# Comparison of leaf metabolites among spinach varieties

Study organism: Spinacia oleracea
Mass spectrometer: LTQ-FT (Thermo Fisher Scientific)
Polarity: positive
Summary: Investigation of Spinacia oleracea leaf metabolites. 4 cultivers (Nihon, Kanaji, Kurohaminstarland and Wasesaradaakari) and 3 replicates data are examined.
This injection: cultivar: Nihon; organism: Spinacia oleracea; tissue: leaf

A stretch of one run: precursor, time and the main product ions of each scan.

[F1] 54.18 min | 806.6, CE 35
'259.2','24' '261.2','35' '317.3','43' '333.3','75' '335.4','335' '337.3','109' '497.2','24' '503.4','67' '521.5','102' '539.1','31' '543.5','41' '548.1','40' '595.4','295' '613.5','1000'

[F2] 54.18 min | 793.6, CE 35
'260.3','138' '334.4','75' '335.1','70' '377.6','55' '401.1','61' '491.5','64' '504.3','58' '596.6','132' '613.4','383' '614.5','1000' '733.7','76' '734.7','52' '747.2','66' '758.1','182'

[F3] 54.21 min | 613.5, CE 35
'335.4','95' '337.3','113' '448.2','78' '475.3','53' '489.3','120' '491.2','48' '503.3','198' '521.4','460' '529.4','67' '539.5','222' '543.3','92' '557.4','91' '577.5','101' '595.4','1000'

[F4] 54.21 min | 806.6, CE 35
'241.3','25' '261.4','45' '317.3','36' '333.2','63' '335.3','384' '337.3','113' '503.3','42' '521.4','109' '529.5','29' '539.5','24' '543.5','32' '548.1','30' '595.3','285' '613.4','1000'

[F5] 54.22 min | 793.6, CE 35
'242.1','39' '313.4','75' '327.7','74' '335.7','105' '336.5','32' '370.6','31' '421.5','32' '440.6','43' '503.4','83' '512.5','75' '578.4','40' '596.5','64' '614.3','1000' '758.4','43'

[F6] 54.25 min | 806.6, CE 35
'259.3','33' '261.3','31' '317.3','43' '333.3','78' '335.3','348' '337.4','118' '461.5','24' '503.4','48' '521.4','100' '529.4','32' '539.5','54' '543.5','40' '595.4','310' '613.4','1000'

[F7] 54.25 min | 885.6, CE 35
'547.2','554' '575.1','30' '579.4','56' '607.2','1000' '825.6','11' '857.5','175'

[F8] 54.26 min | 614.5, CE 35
'335.4','64' '337.3','61' '338.3','59' '449.3','78' '490.3','88' '503.4','76' '504.4','209' '521.6','232' '522.4','408' '539.4','93' '540.4','268' '558.4','78' '595.4','302' '596.4','1000'

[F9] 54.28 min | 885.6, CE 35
'547.2','558' '575.2','27' '579.4','58' '607.2','1000' '825.5','10' '857.5','186'

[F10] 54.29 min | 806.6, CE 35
'241.2','24' '259.2','32' '261.3','48' '317.4','29' '333.3','37' '335.3','280' '337.3','99' '503.5','57' '521.4','83' '539.5','44' '543.5','35' '548.0','33' '595.5','348' '613.5','1000'

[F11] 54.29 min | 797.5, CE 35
'519.2','1000' '520.3','13'

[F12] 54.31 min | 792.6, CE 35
'291.3','43' '295.1','41' '335.2','61' '491.4','70' '521.4','75' '543.6','107' '595.4','194' '613.5','1000' '711.5','71' '733.3','156' '734.0','74' '739.4','49' '756.9','131' '775.2','128'

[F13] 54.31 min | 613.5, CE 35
'333.1','70' '335.3','96' '337.3','155' '448.2','129' '475.4','95' '489.5','143' '503.4','252' '517.4','85' '521.5','519' '529.5','66' '539.4','284' '543.3','92' '557.4','67' '595.4','1000'

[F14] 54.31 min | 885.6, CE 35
'547.2','594' '575.2','29' '579.3','53' '606.6','100' '607.2','1000' '825.7','13' '857.5','203'

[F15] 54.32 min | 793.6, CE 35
'261.4','42' '309.3','45' '348.3','58' '438.4','46' '472.3','141' '483.4','30' '491.6','29' '582.3','51' '596.5','104' '613.7','106' '614.6','1000' '734.6','48' '758.4','81' '776.0','46'

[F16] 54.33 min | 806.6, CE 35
'241.1','30' '243.3','29' '261.3','31' '317.3','45' '333.3','91' '335.3','435' '337.2','125' '489.3','27' '503.4','85' '521.4','104' '539.5','60' '548.1','42' '595.3','343' '613.4','1000'

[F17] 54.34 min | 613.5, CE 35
'333.3','86' '335.3','127' '337.3','82' '448.3','70' '489.3','84' '503.5','176' '521.4','463' '529.3','55' '531.2','51' '539.4','296' '543.4','66' '557.4','71' '577.4','77' '595.4','1000'

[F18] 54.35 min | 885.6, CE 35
'547.2','651' '575.2','37' '579.3','52' '606.6','125' '607.2','1000' '825.6','16' '857.5','199'

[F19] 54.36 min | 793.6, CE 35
'287.7','96' '318.5','83' '362.4','84' '376.8','88' '434.9','99' '474.3','99' '498.5','78' '522.5','135' '539.5','151' '585.2','125' '596.4','396' '613.6','474' '614.5','1000' '758.3','94'

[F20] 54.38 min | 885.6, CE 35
'547.2','532' '575.2','26' '579.3','47' '607.2','1000' '825.6','12' '857.5','178'

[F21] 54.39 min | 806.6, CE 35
'243.2','39' '259.2','37' '261.3','47' '317.3','43' '333.3','72' '335.3','433' '337.3','111' '503.5','60' '521.4','98' '529.3','28' '539.4','47' '543.4','38' '595.4','311' '613.5','1000'

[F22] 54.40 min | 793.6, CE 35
'300.2','69' '321.2','41' '337.4','51' '338.3','48' '376.3','39' '426.2','43' '463.4','47' '491.9','61' '596.4','67' '613.4','256' '614.5','1000' '733.6','83' '758.0','95' '775.2','91'

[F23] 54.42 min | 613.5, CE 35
'333.3','66' '335.3','95' '337.3','102' '448.3','135' '489.3','67' '503.4','250' '515.4','66' '521.5','519' '529.3','89' '539.4','276' '543.5','109' '557.5','132' '577.5','103' '595.4','1000'

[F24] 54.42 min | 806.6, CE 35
'241.2','26' '243.2','26' '259.3','27' '261.3','38' '333.3','70' '335.3','396' '337.4','97' '503.3','55' '521.4','91' '539.5','52' '543.4','27' '548.1','50' '595.4','344' '613.5','1000'

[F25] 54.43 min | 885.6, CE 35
'547.2','558' '575.3','33' '579.3','52' '607.2','1000' '853.3','10' '857.5','197'

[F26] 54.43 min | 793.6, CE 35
'301.4','52' '315.5','47' '333.6','71' '335.3','64' '336.5','85' '496.2','83' '540.4','54' '595.2','64' '596.5','194' '613.5','245' '614.6','1000' '733.8','53' '747.5','113' '758.4','172'

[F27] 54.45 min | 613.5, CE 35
'261.2','68' '335.4','119' '337.3','77' '448.4','155' '489.3','110' '503.4','266' '517.4','85' '521.4','506' '529.2','102' '531.3','82' '539.4','399' '543.4','92' '557.4','109' '595.4','1000'

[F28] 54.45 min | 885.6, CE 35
'547.2','558' '575.2','24' '579.3','46' '607.2','1000' '825.5','10' '857.5','177'

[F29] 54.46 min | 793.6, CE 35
'297.9','85' '336.2','128' '405.8','66' '497.2','62' '558.5','73' '581.6','61' '595.6','218' '596.5','93' '613.5','268' '614.5','1000' '680.5','70' '733.5','144' '765.1','61' '775.0','95'

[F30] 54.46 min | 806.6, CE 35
'259.2','43' '261.3','47' '317.3','37' '333.2','62' '335.2','449' '337.3','125' '503.4','73' '521.4','114' '529.4','24' '539.3','49' '543.4','37' '548.1','40' '595.5','314' '613.4','1000'

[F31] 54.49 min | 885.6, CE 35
'547.3','571' '575.1','30' '579.3','54' '607.2','1000' '825.6','12' '857.6','186'

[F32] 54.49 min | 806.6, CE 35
'259.2','23' '261.4','42' '317.3','43' '333.3','85' '335.2','346' '337.3','138' '503.5','49' '521.5','126' '529.5','27' '539.4','50' '543.5','20' '548.0','37' '595.5','283' '613.4','1000'

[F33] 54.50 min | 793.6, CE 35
'259.2','53' '352.4','76' '498.2','152' '529.4','115' '531.5','80' '544.5','98' '549.2','161' '568.3','57' '571.4','54' '596.4','139' '613.8','508' '614.6','1000' '733.6','105' '747.2','86'

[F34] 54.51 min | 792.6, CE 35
'241.4','37' '337.3','37' '369.4','68' '379.3','34' '503.5','31' '504.6','37' '543.3','22' '574.5','46' '595.5','216' '613.3','1000' '613.9','90' '630.5','25' '732.5','277' '757.2','231'

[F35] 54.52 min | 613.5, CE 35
'259.3','77' '335.3','93' '337.3','140' '448.2','208' '475.4','64' '489.4','105' '503.3','258' '517.4','71' '521.5','525' '529.4','90' '539.5','307' '557.3','98' '577.5','119' '595.5','1000'

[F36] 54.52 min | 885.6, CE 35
'547.2','697' '575.3','32' '579.4','63' '606.7','140' '607.3','1000' '825.5','14' '857.6','211'

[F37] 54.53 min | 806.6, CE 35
'259.3','50' '317.3','31' '333.3','63' '335.3','438' '337.2','106' '503.4','68' '517.4','28' '521.5','101' '529.5','28' '539.5','49' '548.1','85' '594.9','43' '595.5','295' '613.5','1000'

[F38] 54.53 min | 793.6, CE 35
'267.3','51' '397.5','50' '407.5','42' '498.1','48' '522.5','72' '530.5','59' '551.4','53' '558.7','42' '595.5','73' '596.4','49' '613.5','255' '614.4','1000' '733.2','43' '733.8','107'

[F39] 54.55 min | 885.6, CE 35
'547.3','612' '575.3','39' '579.3','52' '606.6','115' '607.2','1000' '857.5','198'

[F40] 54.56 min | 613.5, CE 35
'333.2','80' '335.3','100' '355.4','83' '448.3','287' '489.4','84' '503.4','255' '515.5','95' '521.5','535' '529.3','81' '539.4','297' '543.5','86' '557.4','104' '577.4','75' '595.4','1000'

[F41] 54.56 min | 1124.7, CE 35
'864.6','23' '899.5','14' '949.7','12' '994.6','12' '995.5','65' '1038.7','37' '1062.7','14' '1066.5','1000' '1067.7','24' '1096.7','40' '1106.6','251'

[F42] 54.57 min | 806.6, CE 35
'261.4','54' '299.4','30' '317.3','34' '333.3','77' '335.3','411' '337.4','117' '503.4','58' '521.5','126' '529.4','36' '539.5','41' '543.4','38' '548.0','107' '595.5','371' '613.4','1000'

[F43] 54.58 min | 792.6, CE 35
'323.4','110' '335.3','60' '413.3','72' '463.3','49' '469.7','61' '501.5','101' '595.3','271' '603.3','90' '613.5','1000' '732.6','381' '733.8','51' '739.2','54' '757.4','135' '775.5','106'

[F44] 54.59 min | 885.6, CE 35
'547.3','524' '575.3','36' '579.3','56' '607.2','1000' '857.6','183'

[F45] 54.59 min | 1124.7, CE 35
'864.6','20' '994.7','16' '995.6','71' '1038.6','44' '1062.7','16' '1066.5','1000' '1067.5','16' '1096.6','40' '1106.6','251'

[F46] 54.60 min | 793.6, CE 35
'506.2','146' '515.3','135' '596.3','198' '613.3','181' '614.5','1000' '620.4','142' '697.3','78' '733.4','177' '734.6','140' '743.8','55' '747.5','113' '754.8','65' '758.1','103' '774.7','92'

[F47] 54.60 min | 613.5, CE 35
'335.3','87' '337.3','100' '448.1','578' '449.3','71' '451.4','59' '489.4','105' '503.4','187' '517.2','74' '521.5','471' '529.2','62' '539.5','244' '543.5','78' '577.4','67' '595.3','1000'

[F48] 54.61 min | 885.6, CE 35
'547.2','551' '575.3','26' '579.2','50' '607.2','1000' '857.6','175'

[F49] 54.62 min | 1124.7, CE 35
'863.6','17' '864.6','22' '899.5','15' '949.6','14' '994.6','36' '995.5','72' '1037.6','17' '1038.6','39' '1065.7','544' '1066.6','1000' '1095.5','14' '1096.6','40' '1105.8','105' '1106.6','263'

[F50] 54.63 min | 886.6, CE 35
'547.3','384' '548.2','526' '575.3','11' '576.3','27' '579.3','27' '580.3','71' '607.2','582' '608.2','1000' '858.5','289'

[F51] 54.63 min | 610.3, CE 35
'195.1','131' '236.2','59' '365.2','74' '366.2','116' '368.2','82' '369.2','80' '397.2','536' '398.2','848' '436.3','111' '437.2','109' '448.2','547' '449.2','1000' '577.3','45' '578.3','322'

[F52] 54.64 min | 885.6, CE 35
'547.2','613' '575.3','42' '579.3','61' '606.6','112' '607.2','1000' '825.6','11' '857.6','184'

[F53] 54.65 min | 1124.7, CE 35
'863.6','12' '864.5','20' '949.7','13' '994.9','22' '995.7','68' '1038.6','41' '1062.7','18' '1065.8','132' '1066.6','1000' '1067.7','17' '1096.7','36' '1106.1','31' '1106.7','253'

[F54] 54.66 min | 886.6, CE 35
'547.2','337' '548.3','565' '575.3','28' '576.2','24' '579.2','28' '580.3','44' '607.2','617' '608.2','1000' '826.6','12' '858.5','272'

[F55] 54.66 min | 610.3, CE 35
'195.1','173' '236.1','70' '365.2','93' '366.3','123' '368.1','76' '369.3','64' '397.2','589' '398.2','889' '436.2','110' '437.2','99' '448.2','715' '449.2','1000' '577.3','61' '578.3','302'

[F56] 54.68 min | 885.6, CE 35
'547.2','542' '575.2','29' '579.3','42' '607.2','1000' '857.5','176'

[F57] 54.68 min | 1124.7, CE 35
'864.6','22' '949.5','13' '994.6','28' '995.6','75' '1037.8','13' '1038.7','39' '1062.7','15' '1065.8','373' '1066.6','1000' '1067.7','14' '1095.8','13' '1096.6','36' '1106.0','107' '1106.6','235'

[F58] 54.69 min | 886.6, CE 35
'547.3','364' '548.3','506' '575.2','21' '576.2','32' '579.4','26' '580.4','55' '607.2','567' '608.2','1000' '858.6','274'

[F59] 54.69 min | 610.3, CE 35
'195.1','150' '196.1','69' '236.2','64' '365.2','69' '366.2','133' '369.2','110' '397.2','513' '398.3','872' '436.1','90' '437.2','110' '448.3','535' '449.2','1000' '578.3','332' '593.3','70'

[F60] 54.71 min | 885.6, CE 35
'547.3','578' '575.2','34' '579.3','57' '607.2','1000' '825.5','10' '857.6','165'

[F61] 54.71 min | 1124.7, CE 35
'864.6','18' '994.7','12' '995.6','57' '1038.6','38' '1062.7','20' '1066.5','1000' '1067.6','13' '1096.6','29' '1106.6','219'

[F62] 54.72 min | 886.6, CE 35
'547.2','405' '548.3','557' '575.2','24' '576.3','23' '579.3','30' '580.3','52' '607.2','617' '608.2','1000' '826.5','21' '858.5','299'

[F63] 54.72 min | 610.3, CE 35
'195.1','149' '236.2','70' '365.2','81' '366.2','137' '368.2','84' '369.3','89' '397.2','667' '398.3','940' '436.2','98' '437.1','134' '448.2','730' '449.2','1000' '577.4','121' '578.3','311'

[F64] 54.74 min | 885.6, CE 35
'547.2','569' '575.1','32' '579.3','49' '607.2','1000' '857.6','173'

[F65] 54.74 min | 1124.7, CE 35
'864.5','24' '882.4','11' '899.6','19' '949.6','15' '994.6','14' '995.7','72' '1038.6','36' '1062.7','18' '1065.8','129' '1066.6','1000' '1067.5','21' '1096.0','12' '1096.7','31' '1106.6','289'

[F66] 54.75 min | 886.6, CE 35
'547.3','359' '548.2','571' '575.2','17' '576.3','31' '579.2','42' '580.3','55' '606.1','22' '607.2','601' '608.2','1000' '826.6','15' '858.5','295'

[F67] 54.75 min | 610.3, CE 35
'195.1','197' '236.2','89' '365.1','107' '366.2','152' '368.3','97' '369.3','80' '397.2','784' '398.2','884' '436.2','140' '437.2','141' '448.2','1000' '449.2','924' '577.4','130' '578.3','306'

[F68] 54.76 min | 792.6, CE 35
'255.4','89' '282.7','164' '333.2','72' '463.2','93' '475.4','93' '487.5','88' '505.5','81' '553.0','107' '553.6','556' '554.5','183' '561.8','95' '613.5','1000' '732.4','200' '760.5','113'

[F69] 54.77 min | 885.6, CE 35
'547.2','562' '575.3','28' '579.2','54' '607.2','1000' '825.6','13' '857.6','195'

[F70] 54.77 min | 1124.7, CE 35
'864.6','13' '899.5','13' '949.6','10' '995.7','67' '1038.6','39' '1062.6','14' '1066.5','1000' '1067.7','20' '1096.5','43' '1106.6','239'

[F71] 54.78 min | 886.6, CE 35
'547.3','410' '548.3','626' '575.3','26' '576.2','31' '579.3','34' '580.3','42' '607.2','659' '608.2','1000' '826.5','14' '858.5','291'

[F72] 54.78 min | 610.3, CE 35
'195.2','154' '196.2','68' '236.2','72' '365.2','88' '366.2','153' '368.2','94' '369.2','99' '397.2','711' '398.3','986' '436.2','125' '437.1','124' '448.2','744' '449.2','1000' '578.2','353'

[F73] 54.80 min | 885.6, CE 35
'547.3','600' '575.2','41' '579.3','52' '606.6','113' '607.3','1000' '825.5','11' '857.6','190'

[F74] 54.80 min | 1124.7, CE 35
'863.6','12' '864.6','22' '899.6','22' '949.6','14' '994.5','10' '995.6','90' '1038.7','46' '1062.6','15' '1066.0','318' '1066.7','1000' '1067.6','22' '1096.6','47' '1106.0','29' '1106.7','288'

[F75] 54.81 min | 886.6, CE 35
'547.3','347' '548.3','534' '575.4','19' '576.2','39' '579.2','41' '580.3','61' '606.2','26' '607.2','594' '608.2','1000' '826.5','20' '858.6','295'

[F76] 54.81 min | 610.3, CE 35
'195.2','123' '236.2','62' '365.2','46' '366.2','111' '368.3','63' '369.2','87' '397.2','472' '398.3','764' '436.2','57' '437.1','107' '448.2','602' '449.2','1000' '577.1','41' '578.3','306'

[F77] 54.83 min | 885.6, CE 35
'547.2','568' '575.3','21' '579.2','60' '607.1','1000' '825.6','12' '857.6','190'

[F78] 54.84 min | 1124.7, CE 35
'864.5','39' '899.6','13' '995.1','13' '995.7','66' '1038.6','33' '1062.6','18' '1065.9','82' '1066.6','1000' '1067.5','14' '1096.6','35' '1106.6','300'

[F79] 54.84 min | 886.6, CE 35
'547.2','378' '548.2','555' '575.1','15' '576.3','33' '579.3','41' '580.3','56' '607.2','614' '608.2','1000' '826.6','13' '858.5','294'

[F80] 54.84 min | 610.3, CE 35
'195.1','120' '196.2','73' '236.1','53' '365.2','86' '366.3','129' '368.2','53' '369.2','104' '397.3','485' '398.2','947' '436.3','105' '437.2','138' '448.2','605' '449.3','1000' '578.3','380'

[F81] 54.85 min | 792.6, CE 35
'335.2','111' '411.3','91' '427.4','79' '515.4','125' '553.8','1000' '554.5','178' '585.6','78' '595.4','114' '613.3','821' '702.3','108' '733.5','204' '750.0','130' '770.5','116' '774.6','111'

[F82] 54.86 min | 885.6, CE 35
'547.2','671' '575.3','39' '579.3','58' '606.8','200' '607.4','1000' '825.5','12' '857.5','209'

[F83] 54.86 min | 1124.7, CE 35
'864.5','24' '899.6','20' '949.5','12' '994.8','23' '995.6','81' '1038.2','17' '1038.8','32' '1062.7','17' '1065.9','231' '1066.6','1000' '1067.6','13' '1096.7','46' '1106.0','41' '1106.6','252'

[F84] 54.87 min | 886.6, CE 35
'547.2','360' '548.2','545' '575.3','30' '576.3','32' '579.3','29' '580.4','41' '606.6','58' '607.2','535' '608.3','1000' '826.6','19' '858.0','58' '858.7','240'

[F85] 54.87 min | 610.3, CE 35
'195.1','151' '236.1','75' '365.2','78' '366.3','120' '368.2','83' '369.2','86' '397.2','508' '398.2','978' '436.1','104' '437.2','131' '448.2','635' '449.2','1000' '578.2','369' '593.3','45'

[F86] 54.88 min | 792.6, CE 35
'261.2','34' '504.3','40' '511.1','68' '521.7','49' '525.6','33' '553.8','1000' '595.3','70' '613.5','500' '672.2','29' '714.8','32' '732.8','123' '733.4','61' '748.1','37' '774.9','38'

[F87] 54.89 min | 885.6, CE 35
'547.2','542' '575.3','33' '579.2','53' '607.2','1000' '857.6','175'

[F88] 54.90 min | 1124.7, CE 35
'864.5','22' '899.5','13' '949.6','14' '994.9','24' '995.7','59' '1038.5','38' '1062.7','13' '1065.6','149' '1066.6','1000' '1067.6','10' '1096.6','32' '1105.8','42' '1106.7','220'

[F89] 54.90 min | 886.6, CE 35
'547.2','358' '548.3','557' '575.2','21' '576.3','28' '579.3','25' '580.4','55' '607.2','656' '608.3','1000' '826.4','15' '858.5','298'

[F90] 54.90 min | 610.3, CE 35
'195.1','155' '236.2','76' '365.2','59' '366.3','133' '368.2','70' '369.2','100' '397.2','569' '398.2','879' '436.2','94' '437.1','116' '448.2','670' '449.2','1000' '577.5','74' '578.3','331'

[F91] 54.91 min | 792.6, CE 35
'289.2','78' '307.3','57' '333.3','60' '489.7','84' '531.7','83' '536.0','51' '553.8','1000' '595.6','92' '613.5','698' '711.0','44' '732.5','87' '733.6','81' '749.6','52' '757.1','56'
